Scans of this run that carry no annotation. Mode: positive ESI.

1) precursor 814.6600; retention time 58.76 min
184.052 <100.0>; 185.036 <31.8>; 186.040 <16.3>; 628.741 <4.2>; 629.613 <44.4>; 673.567 <4.6>; 771.706 <6.2>; 796.735 <20.0>

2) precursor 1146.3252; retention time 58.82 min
281.040 <7.8>; 340.949 <10.0>; 341.994 <3.4>; 355.093 <20.0>; 356.060 <14.1>; 371.124 <6.8>; 372.045 <3.4>; 429.068 <27.2>; 430.084 <12.6>; 445.126 <6.3>; 446.174 <5.0>; 503.148 <8.0>; 504.135 <8.1>; 651.317 <5.1>; 1096.010 <9.0>; 1111.115 <7.3>; 1112.164 <100.0>

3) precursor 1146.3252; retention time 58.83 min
267.129 <3.4>; 281.072 <7.3>; 341.043 <10.0>; 355.116 <33.6>; 371.157 <9.5>; 429.104 <43.6>; 445.260 <8.2>; 503.200 <16.7>; 1095.194 <6.2>; 1109.619 <4.9>; 1111.166 <100.0>; 1111.839 <3.4>

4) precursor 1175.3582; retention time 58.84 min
281.100 <27.1>; 283.056 <14.8>; 341.019 <31.4>; 341.995 <13.7>; 343.034 <10.6>; 355.025 <100.0>; 356.171 <39.7>; 357.043 <33.9>; 372.192 <10.9>; 373.128 <11.1>; 429.037 <99.9>; 430.054 <34.1>; 431.132 <46.9>; 445.218 <29.0>; 446.191 <12.6>; 447.161 <17.2>; 503.104 <20.3>; 505.109 <14.2>; 653.317 <10.8>; 891.300 <9.8>; 1112.184 <23.3>; 1113.263 <87.2>

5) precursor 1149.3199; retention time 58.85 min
281.040 <4.8>; 282.196 <3.3>; 341.098 <3.6>; 341.998 <3.4>; 355.072 <12.4>; 356.073 <15.2>; 357.066 <9.3>; 429.104 <12.4>; 430.088 <16.3>; 431.069 <17.9>; 432.104 <4.9>; 445.198 <4.2>; 446.227 <4.2>; 447.172 <3.6>; 503.231 <5.5>; 504.200 <6.2>; 505.232 <3.9>; 506.168 <3.9>; 1112.683 <9.7>; 1114.209 <100.0>

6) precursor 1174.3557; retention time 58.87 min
264.896 <7.7>; 268.049 <12.3>; 281.087 <31.2>; 324.938 <7.6>; 341.078 <36.3>; 342.060 <31.5>; 355.092 <100.0>; 356.079 <45.6>; 371.209 <20.3>; 372.059 <8.1>; 429.218 <94.5>; 430.238 <61.3>; 445.251 <33.3>; 446.251 <20.7>; 503.194 <49.1>; 504.225 <38.4>; 568.622 <8.0>; 651.383 <7.9>; 890.504 <9.3>; 1112.132 <80.5>; 1152.417 <6.8>; 1158.380 <9.6>

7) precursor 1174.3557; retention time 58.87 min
267.024 <10.1>; 281.081 <31.0>; 324.983 <8.2>; 341.104 <26.8>; 355.074 <97.3>; 355.876 <4.1>; 371.119 <18.8>; 415.236 <4.0>; 429.082 <100.0>; 429.984 <6.9>; 445.164 <26.0>; 503.087 <51.7>; 519.107 <7.3>; 577.233 <11.0>; 651.329 <5.4>; 799.149 <5.3>; 1095.134 <4.1>; 1110.757 <8.1>; 1111.374 <28.1>

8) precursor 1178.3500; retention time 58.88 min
281.117 <31.9>; 282.058 <25.2>; 283.101 <17.8>; 340.993 <26.4>; 342.025 <27.7>; 355.082 <100.0>; 356.068 <50.3>; 357.002 <41.7>; 358.060 <28.4>; 359.213 <17.8>; 372.241 <20.4>; 373.060 <40.7>; 429.164 <48.1>; 430.079 <60.4>; 431.014 <64.7>; 432.198 <43.5>; 433.100 <19.4>; 446.354 <19.7>; 504.185 <21.3>; 505.190 <44.1>; 520.165 <19.4>; 1115.332 <90.8>

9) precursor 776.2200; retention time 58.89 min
184.013 <20.4>; 185.067 <4.8>; 207.001 <5.1>; 237.040 <52.2>; 238.034 <17.7>; 239.040 <19.8>; 311.095 <7.6>; 313.117 <5.4>; 385.225 <38.4>; 386.174 <4.8>; 387.133 <3.9>; 390.252 <6.8>; 392.307 <100.0>; 431.080 <4.1>; 634.589 <4.7>; 635.605 <6.6>; 651.647 <28.7>; 652.610 <11.3>; 716.649 <5.3>; 732.560 <16.5>; 733.547 <26.8>; 758.620 <16.0>

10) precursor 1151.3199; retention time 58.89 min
267.076 <1.0>; 281.065 <1.2>; 283.058 <1.2>; 355.095 <3.3>; 356.059 <2.5>; 357.011 <3.3>; 358.023 <2.0>; 358.997 <1.1>; 372.153 <1.1>; 429.091 <1.8>; 430.085 <2.6>; 431.172 <5.2>; 432.064 <3.1>; 433.100 <1.7>; 446.966 <1.4>; 505.109 <1.8>; 506.216 <1.3>; 1100.064 <2.0>; 1114.510 <1.6>; 1115.675 <8.8>; 1116.333 <27.4>; 1151.329 <100.0>

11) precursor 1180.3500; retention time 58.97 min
280.988 <28.4>; 300.124 <33.8>; 342.948 <24.6>; 345.068 <19.2>; 355.104 <30.0>; 356.197 <61.4>; 357.102 <63.5>; 358.127 <38.9>; 359.047 <15.8>; 372.120 <19.9>; 373.157 <25.0>; 429.325 <17.6>; 431.038 <100.0>; 432.165 <27.3>; 433.149 <64.0>; 504.135 <17.2>; 507.215 <33.4>; 579.086 <15.2>; 877.226 <18.0>; 1101.261 <45.8>; 1116.451 <15.6>; 1117.310 <65.9>

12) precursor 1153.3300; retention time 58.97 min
1137.236 <100.0>; 1138.239 <62.4>

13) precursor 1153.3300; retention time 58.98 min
1117.621 <0.7>; 1118.302 <2.2>; 1153.340 <100.0>

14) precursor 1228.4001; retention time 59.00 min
274.694 <19.1>; 419.947 <15.5>; 429.008 <33.0>; 508.278 <14.1>; 526.360 <18.8>; 607.547 <26.8>; 707.448 <14.3>; 748.539 <42.4>; 785.592 <24.4>; 830.373 <50.4>; 896.787 <24.2>; 948.913 <46.1>; 1036.583 <28.9>; 1094.059 <17.5>; 1142.798 <24.5>; 1148.573 <17.0>; 1150.162 <25.8>; 1152.156 <15.2>; 1168.188 <22.7>; 1170.965 <16.4>; 1174.159 <15.6>; 1210.486 <100.0>

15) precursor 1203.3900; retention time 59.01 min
364.417 <18.6>; 521.767 <28.8>; 601.336 <16.1>; 680.501 <18.5>; 757.293 <25.8>; 768.877 <18.1>; 784.746 <100.0>; 792.784 <27.3>; 819.661 <15.4>; 833.807 <33.7>; 889.006 <38.9>; 922.250 <18.9>; 936.385 <25.1>; 957.101 <17.9>; 983.206 <20.3>; 1041.123 <16.2>; 1121.561 <17.3>; 1142.679 <21.7>; 1144.079 <65.1>; 1160.085 <17.1>; 1185.981 <23.7>; 1186.801 <14.1>

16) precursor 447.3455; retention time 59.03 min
85.086 <16.0>; 99.102 <13.1>; 141.056 <64.5>; 149.002 <4.4>; 289.049 <100.0>; 307.118 <31.6>; 431.082 <21.6>

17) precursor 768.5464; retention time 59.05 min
627.532 <100.0>; 708.728 <3.3>; 709.543 <40.9>; 725.534 <17.5>

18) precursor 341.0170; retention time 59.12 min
91.057 <3.0>; 324.986 <85.2>; 341.018 <100.0>

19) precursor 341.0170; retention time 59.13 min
95.122 <4.7>; 267.206 <4.2>; 281.245 <5.4>; 285.291 <3.9>; 295.337 <3.7>; 299.254 <4.2>; 322.360 <6.9>; 323.274 <12.5>; 325.006 <100.0>; 326.031 <3.9>

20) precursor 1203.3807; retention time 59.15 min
266.941 <23.7>; 268.885 <24.0>; 355.078 <25.0>; 385.183 <43.3>; 429.278 <40.6>; 486.166 <24.5>; 490.446 <59.8>; 553.166 <23.5>; 590.723 <29.3>; 737.917 <32.3>; 785.607 <47.2>; 877.583 <40.3>; 917.745 <85.8>; 981.471 <25.4>; 987.365 <36.8>; 1015.441 <36.2>; 1065.711 <27.2>; 1075.907 <28.6>; 1155.335 <38.0>; 1159.252 <42.9>; 1187.176 <100.0>; 1188.170 <38.0>

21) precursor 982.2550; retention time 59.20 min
222.960 <5.7>; 267.022 <21.0>; 281.091 <60.0>; 281.972 <6.0>; 297.010 <7.2>; 325.010 <5.8>; 341.029 <50.0>; 355.091 <71.9>; 371.054 <84.2>; 415.056 <13.7>; 429.169 <58.8>; 430.153 <5.5>; 445.165 <100.0>; 503.163 <15.4>; 519.109 <13.7>; 521.352 <5.3>; 595.159 <5.7>; 742.227 <5.5>; 878.864 <4.9>; 923.543 <8.2>; 946.760 <5.4>; 964.371 <11.2>

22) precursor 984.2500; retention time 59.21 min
248.977 <17.0>; 266.981 <41.0>; 281.009 <74.0>; 281.980 <28.9>; 282.987 <22.1>; 340.987 <66.2>; 342.035 <20.5>; 343.104 <19.5>; 355.128 <100.0>; 356.099 <44.9>; 357.020 <60.1>; 371.095 <69.9>; 372.164 <41.3>; 373.119 <37.5>; 429.129 <65.8>; 430.307 <39.0>; 431.238 <17.4>; 445.129 <56.1>; 446.125 <70.8>; 447.145 <73.5>; 520.157 <16.3>; 966.830 <27.8>

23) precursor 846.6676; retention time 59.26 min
184.045 <22.3>; 562.343 <7.8>; 564.274 <7.2>; 605.760 <3.4>; 661.649 <66.0>; 705.625 <100.0>; 723.556 <4.3>; 784.019 <5.9>; 786.732 <4.9>; 787.589 <51.9>; 788.647 <22.3>; 803.064 <3.8>; 803.664 <11.2>; 810.546 <4.9>; 816.446 <3.6>; 828.641 <26.5>

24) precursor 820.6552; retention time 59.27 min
183.950 <64.0>; 184.869 <3.2>; 635.616 <11.1>; 677.684 <4.6>; 678.632 <9.9>; 679.579 <100.0>; 697.639 <3.8>; 757.117 <3.6>; 757.730 <4.7>; 759.826 <5.5>; 760.586 <34.2>; 761.594 <42.3>; 762.633 <70.7>; 776.511 <16.3>; 777.575 <37.4>; 802.031 <3.7>; 802.720 <18.4>

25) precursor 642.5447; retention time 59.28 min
207.067 <4.6>; 221.127 <8.4>; 240.242 <30.1>; 241.253 <24.2>; 253.090 <5.8>; 283.091 <5.4>; 341.097 <5.0>; 342.180 <4.8>; 355.326 <12.5>; 385.366 <66.1>; 386.297 <100.0>; 387.029 <5.8>; 416.262 <4.7>; 490.234 <6.0>; 544.881 <4.8>; 580.248 <4.6>; 585.484 <10.4>; 598.369 <7.8>; 607.836 <5.0>; 624.588 <8.9>; 625.649 <61.8>; 626.662 <94.1>

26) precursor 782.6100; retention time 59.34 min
184.048 <17.5>; 364.352 <3.8>; 365.321 <4.7>; 389.362 <13.2>; 390.379 <26.4>; 391.366 <18.3>; 392.342 <45.3>; 393.344 <61.8>; 394.347 <31.0>; 590.710 <3.6>; 599.605 <11.4>; 602.696 <71.8>; 604.685 <8.0>; 620.691 <30.4>; 641.660 <52.7>; 722.678 <52.3>; 723.571 <100.0>; 724.248 <5.2>; 763.811 <6.3>; 764.669 <23.2>

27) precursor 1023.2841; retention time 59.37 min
446.161 <23.6>; 519.276 <21.8>; 569.753 <26.1>; 604.559 <30.1>; 613.738 <21.9>; 633.724 <28.8>; 643.544 <28.5>; 720.381 <23.4>; 741.733 <52.5>; 769.731 <45.3>; 787.808 <23.6>; 818.571 <25.1>; 900.189 <24.0>; 905.626 <27.6>; 934.773 <92.5>; 950.822 <29.1>; 963.545 <39.9>; 965.703 <31.2>; 967.851 <32.1>; 1004.823 <45.6>; 1005.839 <100.0>; 1007.589 <25.2>

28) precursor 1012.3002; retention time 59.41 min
265.047 <3.1>; 281.055 <13.3>; 341.127 <4.9>; 355.136 <16.8>; 371.133 <5.9>; 373.239 <3.3>; 429.219 <25.7>; 445.241 <5.9>; 503.129 <38.1>; 725.216 <6.1>; 810.747 <3.1>; 900.571 <10.7>; 951.996 <5.8>; 952.651 <4.4>; 955.700 <21.4>; 956.631 <100.0>; 961.817 <6.5>; 962.856 <19.0>; 963.486 <35.9>; 977.417 <24.0>; 994.117 <10.8>

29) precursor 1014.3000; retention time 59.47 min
281.066 <17.3>; 325.935 <9.0>; 341.102 <5.3>; 343.099 <4.4>; 355.164 <13.5>; 356.184 <7.2>; 357.189 <9.0>; 371.262 <8.5>; 372.140 <7.0>; 429.156 <46.4>; 430.370 <30.9>; 431.220 <21.0>; 445.320 <7.4>; 503.247 <5.8>; 504.188 <12.1>; 505.217 <17.3>; 520.218 <4.1>; 873.159 <4.1>; 963.136 <6.8>; 964.141 <11.9>; 965.226 <100.0>; 979.324 <31.3>

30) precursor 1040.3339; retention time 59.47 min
248.995 <10.7>; 267.126 <16.0>; 281.070 <60.5>; 282.128 <19.8>; 341.043 <28.9>; 342.023 <23.3>; 355.144 <66.4>; 356.108 <51.3>; 372.104 <14.8>; 429.178 <84.2>; 430.099 <81.2>; 445.155 <13.5>; 446.141 <21.2>; 503.084 <100.0>; 504.155 <66.5>; 520.236 <17.5>; 576.803 <14.4>; 670.686 <10.6>; 947.477 <13.2>; 963.193 <31.7>; 964.255 <95.1>; 978.300 <58.8>

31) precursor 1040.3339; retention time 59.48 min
267.016 <9.0>; 281.020 <50.4>; 324.994 <4.0>; 327.040 <4.8>; 340.993 <22.1>; 355.015 <56.3>; 371.140 <29.9>; 415.163 <3.7>; 429.083 <91.0>; 445.190 <22.7>; 503.140 <100.0>; 519.184 <12.0>; 593.284 <3.8>; 741.147 <3.6>; 947.213 <4.7>; 963.162 <51.0>; 977.248 <32.2>; 1022.248 <3.3>

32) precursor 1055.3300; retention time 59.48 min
341.212 <9.8>; 431.142 <8.7>; 433.406 <36.7>; 459.152 <12.4>; 550.412 <7.4>; 574.468 <7.6>; 626.964 <10.2>; 645.401 <13.0>; 649.626 <12.4>; 713.254 <10.9>; 715.199 <6.3>; 743.381 <14.1>; 788.460 <7.0>; 795.698 <11.5>; 867.477 <14.7>; 876.184 <14.0>; 983.985 <19.1>; 995.401 <4.8>; 996.087 <10.3>; 1021.822 <8.6>; 1023.927 <5.0>; 1037.658 <100.0>

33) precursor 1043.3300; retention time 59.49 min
267.060 <16.5>; 281.039 <46.0>; 282.132 <29.7>; 341.055 <14.6>; 342.050 <14.4>; 343.105 <16.0>; 355.118 <45.7>; 356.046 <37.1>; 357.138 <33.2>; 371.161 <28.0>; 429.153 <76.5>; 430.050 <48.5>; 431.196 <69.7>; 432.168 <32.0>; 503.049 <29.8>; 504.085 <83.8>; 505.130 <63.3>; 506.186 <40.8>; 521.245 <20.5>; 965.359 <15.8>; 966.298 <100.0>; 980.246 <75.6>

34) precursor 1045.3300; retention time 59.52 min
281.032 <15.5>; 282.039 <20.9>; 284.007 <32.3>; 342.962 <16.4>; 345.113 <17.0>; 355.158 <28.4>; 356.999 <46.9>; 358.117 <20.0>; 430.024 <26.0>; 431.082 <84.6>; 432.186 <77.7>; 433.135 <25.3>; 445.996 <21.6>; 505.257 <20.8>; 506.142 <36.0>; 507.081 <49.8>; 524.607 <15.7>; 951.119 <18.0>; 967.522 <45.2>; 968.355 <100.0>; 982.293 <64.3>; 1027.747 <29.2>

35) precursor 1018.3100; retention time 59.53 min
1017.452 <23.1>; 1018.315 <100.0>

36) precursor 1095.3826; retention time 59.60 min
335.247 <24.1>; 355.176 <25.1>; 477.030 <25.6>; 491.148 <24.9>; 615.821 <30.7>; 697.231 <51.1>; 727.849 <27.8>; 787.287 <29.2>; 818.004 <28.4>; 828.392 <28.8>; 869.135 <42.1>; 882.449 <48.9>; 949.131 <32.4>; 955.020 <40.4>; 960.651 <44.0>; 1001.392 <29.2>; 1015.760 <25.5>; 1036.064 <24.1>; 1037.048 <100.0>; 1046.692 <55.2>; 1077.972 <87.6>; 1079.201 <83.6>

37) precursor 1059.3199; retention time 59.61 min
313.276 <9.9>; 372.130 <10.8>; 429.112 <10.2>; 431.193 <13.7>; 445.188 <16.0>; 450.296 <26.6>; 505.220 <12.5>; 593.274 <10.0>; 702.631 <13.2>; 727.578 <12.1>; 746.564 <10.3>; 810.558 <11.5>; 811.801 <16.3>; 925.985 <23.5>; 996.904 <10.7>; 999.799 <37.3>; 1016.324 <13.1>; 1030.163 <14.8>; 1041.070 <28.7>; 1042.166 <11.4>; 1044.407 <11.8>; 1059.304 <100.0>

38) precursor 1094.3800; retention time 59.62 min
281.090 <22.7>; 369.216 <30.0>; 373.075 <22.3>; 415.042 <24.3>; 486.216 <33.5>; 581.561 <29.1>; 607.888 <23.2>; 697.131 <26.4>; 750.730 <25.5>; 769.645 <48.8>; 810.539 <52.8>; 811.506 <30.3>; 934.941 <30.6>; 939.820 <28.8>; 978.893 <21.9>; 999.243 <34.4>; 1034.605 <67.9>; 1035.478 <22.3>; 1037.729 <41.3>; 1043.325 <40.4>; 1076.011 <100.0>; 1077.018 <28.4>

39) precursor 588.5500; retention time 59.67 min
250.252 <12.6>; 262.253 <100.0>; 280.263 <18.3>

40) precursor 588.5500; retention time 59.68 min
262.188 <70.5>; 280.176 <7.5>; 313.297 <18.1>; 314.259 <32.5>; 315.258 <28.8>; 326.315 <4.1>; 525.529 <3.9>; 553.515 <61.2>; 558.555 <9.8>; 570.612 <100.0>; 571.535 <42.5>

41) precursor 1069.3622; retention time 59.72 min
297.119 <25.9>; 354.996 <20.7>; 409.257 <16.4>; 554.456 <24.8>; 669.787 <23.9>; 702.968 <19.1>; 745.639 <16.7>; 768.831 <16.2>; 789.062 <31.8>; 875.236 <18.4>; 929.813 <22.3>; 969.860 <20.4>; 995.124 <24.5>; 996.076 <46.9>; 1001.929 <21.4>; 1004.702 <16.4>; 1012.106 <27.3>; 1017.078 <27.7>; 1023.662 <16.7>; 1034.129 <17.3>; 1052.201 <100.0>; 1053.456 <37.1>

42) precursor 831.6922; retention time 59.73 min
183.988 <100.0>; 385.250 <10.3>; 386.224 <9.5>; 446.288 <46.0>; 447.333 <42.9>; 690.604 <3.7>; 771.572 <3.3>; 772.532 <5.8>; 787.708 <3.6>; 813.665 <20.1>

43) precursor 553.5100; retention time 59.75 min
123.085 <13.1>; 124.083 <5.7>; 125.099 <6.3>; 137.099 <11.3>; 138.110 <5.2>; 139.103 <3.5>; 151.112 <5.8>; 152.118 <3.8>; 165.131 <5.4>; 166.174 <3.2>; 221.228 <10.1>; 222.240 <10.6>; 239.227 <100.0>; 240.204 <93.3>; 241.146 <7.9>

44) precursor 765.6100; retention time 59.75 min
184.073 <100.0>; 185.077 <32.4>; 186.077 <28.0>

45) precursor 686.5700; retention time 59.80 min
149.045 <45.6>; 221.084 <55.6>; 222.085 <17.3>; 223.080 <18.0>; 225.043 <41.3>; 239.095 <26.4>; 281.051 <16.0>; 285.010 <20.1>; 299.062 <18.5>; 341.018 <58.5>; 341.305 <43.5>; 342.018 <35.7>; 343.016 <64.0>; 355.070 <72.9>; 356.071 <42.0>; 357.068 <79.5>; 359.029 <87.8>; 360.029 <53.8>; 361.026 <100.0>; 429.089 <45.1>; 430.089 <32.5>; 431.087 <95.7>

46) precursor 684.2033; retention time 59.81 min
147.066 <4.8>; 149.045 <61.9>; 167.056 <13.9>; 207.033 <5.2>; 221.085 <48.0>; 223.064 <7.4>; 225.043 <51.3>; 239.095 <22.9>; 267.000 <8.6>; 281.052 <19.2>; 285.010 <47.4>; 286.010 <6.1>; 299.062 <23.6>; 324.987 <12.0>; 341.019 <71.2>; 342.019 <12.4>; 355.071 <28.7>; 356.072 <5.2>; 359.029 <100.0>; 360.030 <18.3>; 400.986 <17.3>; 418.996 <9.4>

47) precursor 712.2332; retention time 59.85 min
266.284 <100.0>; 294.315 <43.7>

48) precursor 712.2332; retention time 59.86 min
266.264 <100.0>; 281.134 <4.7>; 294.342 <40.9>; 295.025 <3.8>; 355.073 <7.2>; 420.382 <4.2>; 429.122 <28.9>; 439.369 <4.2>; 503.547 <3.2>; 551.660 <7.3>; 587.625 <4.8>; 591.656 <5.4>; 593.170 <19.6>; 613.608 <3.3>; 649.368 <3.3>; 666.876 <9.2>; 667.600 <8.0>; 693.838 <6.4>; 694.973 <30.1>

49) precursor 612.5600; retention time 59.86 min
144.979 <4.3>; 149.045 <16.6>; 192.974 <4.1>; 221.084 <27.3>; 222.083 <8.5>; 223.081 <12.1>; 239.096 <10.6>; 254.911 <4.7>; 281.052 <8.6>; 283.049 <11.8>; 285.010 <15.7>; 287.006 <6.4>; 299.061 <12.6>; 301.059 <11.3>; 313.274 <19.7>; 339.288 <18.6>; 355.070 <65.1>; 356.070 <37.6>; 357.068 <100.0>; 417.033 <12.7>; 491.029 <4.2>; 577.518 <18.2>

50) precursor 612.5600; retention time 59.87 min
313.289 <71.2>; 339.312 <62.7>; 355.091 <12.5>; 356.082 <9.6>; 357.062 <24.1>; 358.032 <3.1>; 549.556 <3.9>; 577.566 <72.9>; 594.748 <10.7>; 595.567 <100.0>; 596.269 <3.8>

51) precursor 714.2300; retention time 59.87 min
266.312 <100.0>; 267.322 <37.7>; 283.204 <21.2>; 292.153 <11.6>; 294.323 <16.6>; 295.361 <17.4>; 309.370 <33.2>; 355.090 <33.3>; 371.151 <17.1>; 429.058 <12.0>; 430.332 <13.2>; 431.183 <26.2>; 440.434 <14.2>; 447.194 <14.8>; 505.150 <12.2>; 595.123 <24.8>; 615.635 <19.6>; 625.708 <11.9>; 637.407 <11.2>; 655.570 <20.3>; 696.486 <88.5>; 697.519 <28.1>

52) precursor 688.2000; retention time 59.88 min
149.045 <52.9>; 151.042 <23.0>; 221.084 <33.9>; 223.080 <23.3>; 225.043 <31.4>; 227.039 <26.9>; 239.095 <16.6>; 285.009 <15.9>; 287.007 <24.7>; 341.017 <22.1>; 342.018 <21.3>; 343.015 <59.2>; 344.016 <26.7>; 345.014 <25.3>; 356.070 <16.3>; 357.068 <52.1>; 358.068 <17.2>; 359.031 <31.6>; 360.029 <36.7>; 361.026 <100.0>; 362.026 <43.5>; 363.024 <41.9>

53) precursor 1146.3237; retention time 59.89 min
281.112 <10.7>; 325.129 <5.4>; 341.114 <10.2>; 342.124 <7.8>; 355.110 <22.7>; 356.129 <14.3>; 371.065 <11.1>; 372.168 <7.4>; 429.139 <28.4>; 430.151 <12.3>; 503.015 <12.8>; 504.119 <8.6>; 518.988 <4.4>; 577.104 <8.0>; 651.615 <4.9>; 725.812 <6.0>; 1103.805 <5.0>; 1111.115 <13.7>; 1112.203 <100.0>; 1112.847 <6.6>; 1128.935 <5.7>; 1129.899 <6.1>

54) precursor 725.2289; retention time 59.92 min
362.388 <17.4>; 364.332 <51.8>; 365.303 <32.0>; 366.083 <3.3>; 386.333 <3.8>; 579.609 <11.1>; 600.716 <12.9>; 601.593 <100.0>; 624.521 <6.4>; 627.579 <6.0>; 666.658 <19.3>; 679.765 <4.6>; 680.634 <13.1>; 681.587 <31.3>; 682.577 <15.8>; 707.672 <17.7>

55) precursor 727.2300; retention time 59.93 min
164.043 <5.4>; 363.407 <11.6>; 364.257 <46.8>; 365.285 <26.6>; 366.311 <6.1>; 388.399 <8.0>; 390.367 <6.8>; 414.320 <13.0>; 585.605 <5.9>; 586.636 <18.5>; 600.821 <7.7>; 601.802 <8.9>; 602.515 <39.4>; 603.548 <20.1>; 625.677 <8.0>; 629.620 <21.4>; 667.566 <16.6>; 668.576 <13.3>; 682.556 <17.1>; 683.575 <100.0>; 684.603 <78.5>; 709.471 <15.0>

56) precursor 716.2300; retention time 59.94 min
184.077 <44.2>; 283.232 <8.5>; 311.261 <4.9>; 339.320 <32.3>; 355.252 <4.4>; 364.319 <29.0>; 367.452 <4.7>; 378.332 <100.0>; 379.150 <5.1>; 431.279 <6.3>; 485.482 <3.8>; 574.883 <4.6>; 575.594 <51.8>; 609.359 <13.7>; 653.583 <14.6>; 656.797 <4.2>; 657.536 <5.2>; 669.600 <5.3>; 678.631 <4.3>; 698.025 <20.4>; 698.735 <32.7>; 699.675 <9.2>

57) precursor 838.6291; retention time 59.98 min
184.028 <100.0>; 652.619 <4.1>; 653.595 <67.8>; 654.430 <3.7>; 778.589 <24.4>; 779.572 <11.0>; 780.622 <9.7>; 791.699 <3.2>

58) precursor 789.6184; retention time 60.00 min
125.000 <7.0>; 184.073 <100.0>; 185.077 <29.4>; 186.078 <21.1>

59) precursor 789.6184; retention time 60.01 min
184.046 <100.0>; 185.008 <36.7>; 186.024 <22.1>; 650.574 <8.0>; 748.577 <10.1>

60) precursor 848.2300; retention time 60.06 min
183.993 <6.6>; 207.019 <10.0>; 237.044 <100.0>; 237.865 <3.2>; 281.077 <6.6>; 311.115 <15.0>; 341.125 <3.1>; 355.109 <11.2>; 371.141 <10.0>; 385.170 <6.4>; 429.131 <6.7>; 445.108 <10.5>; 459.156 <4.9>; 503.204 <5.4>; 519.073 <4.4>; 533.273 <3.3>; 706.867 <8.3>; 707.645 <31.6>; 788.688 <3.1>; 789.687 <7.7>; 804.554 <11.0>; 829.813 <3.1>

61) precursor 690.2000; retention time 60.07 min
149.045 <46.9>; 151.042 <35.7>; 184.073 <22.5>; 221.084 <27.9>; 222.085 <20.8>; 223.081 <38.1>; 225.044 <23.4>; 227.039 <35.5>; 301.059 <20.2>; 343.016 <60.2>; 344.016 <47.3>; 345.014 <73.2>; 346.012 <21.5>; 357.068 <47.4>; 358.067 <36.3>; 359.064 <52.3>; 360.032 <28.7>; 361.026 <100.0>; 362.026 <69.9>; 363.024 <97.6>; 364.024 <24.3>; 433.085 <30.0>

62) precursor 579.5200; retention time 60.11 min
123.044 <7.1>; 135.080 <12.0>; 136.083 <8.4>; 137.076 <7.9>; 149.061 <8.3>; 151.103 <7.2>; 239.180 <43.6>; 240.195 <43.6>; 241.198 <14.8>; 247.217 <17.4>; 248.224 <25.3>; 249.275 <7.4>; 265.257 <72.7>; 266.259 <100.0>; 267.252 <37.2>; 313.297 <11.9>; 314.280 <21.5>; 315.320 <9.3>; 321.284 <12.2>; 322.286 <20.8>; 323.248 <12.6>; 505.490 <9.4>

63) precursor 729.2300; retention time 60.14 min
184.040 <7.8>; 337.340 <9.5>; 338.394 <13.0>; 339.319 <18.6>; 340.375 <14.2>; 364.269 <36.9>; 365.300 <50.2>; 366.307 <5.4>; 371.093 <10.2>; 390.268 <100.0>; 391.324 <86.5>; 392.302 <38.7>; 393.333 <40.1>; 588.576 <11.6>; 631.683 <13.9>; 669.724 <17.0>; 670.555 <26.9>; 685.536 <25.4>; 686.594 <7.9>; 710.753 <18.9>; 711.651 <65.5>; 712.681 <7.9>

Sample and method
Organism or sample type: Mus musculus
MS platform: LTQ Orbitrap Velos
Time: 2 days
Material: lung
Method: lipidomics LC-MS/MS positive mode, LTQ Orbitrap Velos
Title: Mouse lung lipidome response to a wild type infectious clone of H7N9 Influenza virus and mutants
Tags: omics, lipidomics, H7N9
